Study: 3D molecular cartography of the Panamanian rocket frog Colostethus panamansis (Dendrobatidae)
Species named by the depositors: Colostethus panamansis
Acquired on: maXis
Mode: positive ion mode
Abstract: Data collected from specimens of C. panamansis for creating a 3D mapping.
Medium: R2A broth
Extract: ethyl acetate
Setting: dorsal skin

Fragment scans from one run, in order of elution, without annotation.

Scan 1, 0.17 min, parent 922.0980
- over 50%: 922.090
- 5 to 20%: 342.102; 347.050; 361.104; 405.101; 478.171; 479.011; 494.994; 575.994; 645.531

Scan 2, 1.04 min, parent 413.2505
- over 50%: 216.143
- 20 to 50%: 198.131; 234.154
- 5 to 20%: 144.116; 217.147; 232.139; 235.163; 377.233; 395.236; 413.249

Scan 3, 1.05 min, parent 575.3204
- over 50%: 216.142; 234.153
- 20 to 50%: 575.316
- 5 to 20%: 214.128; 217.149; 232.139; 378.208; 396.220; 539.287; 557.306

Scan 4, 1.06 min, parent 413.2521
- over 50%: 216.143
- 20 to 50%: 198.131; 234.154
- 5 to 20%: 217.146; 232.138; 377.227; 395.233; 413.253
- up to 5%: 275.179; 378.221

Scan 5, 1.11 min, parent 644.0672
- over 50%: 122.940; 207.075; 226.976; 242.955; 641.376
- 20 to 50%: 124.942; 190.933; 258.936; 274.912; 316.908

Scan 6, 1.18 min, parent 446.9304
- over 50%: 106.967; 174.959; 242.956
- 20 to 50%: 158.984
- 5 to 20%: 122.940; 124.938; 175.001; 176.962; 226.974; 258.929

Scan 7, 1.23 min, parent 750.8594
- over 50%: 242.957; 258.934
- 20 to 50%: 122.941; 190.937; 260.932; 274.908
- 5 to 20%: 206.912; 326.928; 378.949; 394.927

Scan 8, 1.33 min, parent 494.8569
- over 50%: 373.206; 493.261
- 20 to 50%: 331.190
- 5 to 20%: 143.050; 148.091; 211.134; 253.147; 343.193; 374.202; 457.241

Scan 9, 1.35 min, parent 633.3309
- over 50%: 274.165; 579.315; 597.327; 615.337
- 20 to 50%: 230.168; 246.165; 598.331
- 5 to 20%: 212.154; 292.174; 616.342

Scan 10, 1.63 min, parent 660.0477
- over 50%: 189.113
- 20 to 50%: 605.318; 623.328; 641.346
- 5 to 20%: 274.165; 543.304; 587.307; 606.318; 640.349; 642.346

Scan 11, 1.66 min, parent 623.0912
- over 50%: 540.077
- 20 to 50%: 476.055; 478.052; 558.090
- 5 to 20%: 289.981; 331.997; 394.022; 414.032; 456.051; 541.081

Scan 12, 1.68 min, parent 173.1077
- over 50%: 116.086
- 5 to 20%: 110.087; 112.086; 117.089; 130.085; 130.114; 173.111
- up to 5%: 115.940; 128.108

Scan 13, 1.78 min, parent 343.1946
- over 50%: 127.103; 189.109
- 20 to 50%: 155.100; 286.181; 290.193
- 5 to 20%: 128.108; 145.068; 181.124; 183.132; 266.186

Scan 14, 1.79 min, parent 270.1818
- over 50%: 211.135
- 20 to 50%: 110.087; 165.125; 183.137; 210.153
- 5 to 20%: 141.088; 156.096; 166.128; 175.142; 212.139

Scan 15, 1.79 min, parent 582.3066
- over 50%: 546.300
- 20 to 50%: 239.136; 336.203; 366.214; 528.290; 530.292; 547.311; 564.322
- 5 to 20%: 348.200; 566.350

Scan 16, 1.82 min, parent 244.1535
- over 50%: 112.065
- 5 to 20%: 115.103; 141.087; 155.104; 156.122; 187.130; 225.150; 227.143; 228.157
- up to 5%: 129.118

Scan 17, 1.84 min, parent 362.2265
- over 50%: 181.121; 183.136; 278.185
- 20 to 50%: 153.124; 155.137; 159.097; 189.115; 203.129; 212.167; 279.187

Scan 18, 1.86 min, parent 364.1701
- over 50%: 181.123; 183.138; 212.167; 278.189
- 20 to 50%: 126.072; 140.086; 153.122; 154.069; 189.109; 279.194

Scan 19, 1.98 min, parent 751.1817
- over 50%: 130.103; 622.114
- 5 to 20%: 131.106; 623.120

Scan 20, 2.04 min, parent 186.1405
- over 50%: 175.141
- 20 to 50%: 116.085; 158.113
- 5 to 20%: 98.077; 110.085; 112.101; 115.098; 130.116; 142.114; 176.151

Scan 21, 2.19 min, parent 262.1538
- over 50%: 198.141; 216.151
- 20 to 50%: 112.052; 244.146
- 5 to 20%: 97.042; 102.108; 114.106; 129.114; 161.091; 199.138

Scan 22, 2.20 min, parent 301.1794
- over 50%: 127.102; 155.102
- 20 to 50%: 141.121; 169.120; 244.156
- 5 to 20%: 128.094; 139.103; 147.095; 156.100; 226.143

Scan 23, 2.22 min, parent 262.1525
- over 50%: 216.153
- 20 to 50%: 129.117; 198.140; 244.150
- 5 to 20%: 143.076; 154.109; 156.123; 161.092; 199.134; 217.152

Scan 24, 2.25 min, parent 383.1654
- over 50%: 299.128
- 20 to 50%: 108.059; 110.085; 138.074; 150.076; 178.075; 194.073; 203.080; 255.132; 347.152

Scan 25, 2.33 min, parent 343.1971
- over 50%: 127.105; 155.107
- 20 to 50%: 110.086; 209.118
- 5 to 20%: 181.122; 189.107; 208.136; 223.140; 251.146; 286.185

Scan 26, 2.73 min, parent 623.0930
- over 50%: 540.079
- 20 to 50%: 394.024; 456.050; 476.056; 478.053; 558.091
- 5 to 20%: 331.996; 414.030; 416.029; 541.082

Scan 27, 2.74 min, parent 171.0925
- over 50%: 134.077; 143.100
- 20 to 50%: 125.083
- 5 to 20%: 98.074; 110.025; 114.075; 125.034; 127.077; 135.086; 152.089

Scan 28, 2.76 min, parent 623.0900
- over 50%: 540.081
- 20 to 50%: 394.025; 476.061; 478.056; 558.093
- 5 to 20%: 331.998; 414.033; 416.031; 456.050; 541.084

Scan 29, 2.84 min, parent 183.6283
- over 50%: 110.086; 156.098
- 5 to 20%: 95.069; 99.104; 135.988; 136.972; 141.180; 157.099; 178.154; 182.091

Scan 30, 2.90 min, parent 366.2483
- over 50%: 110.085; 156.097; 332.179
- 20 to 50%: 168.124; 183.177; 269.198; 350.194
- 5 to 20%: 188.112; 189.115; 354.208
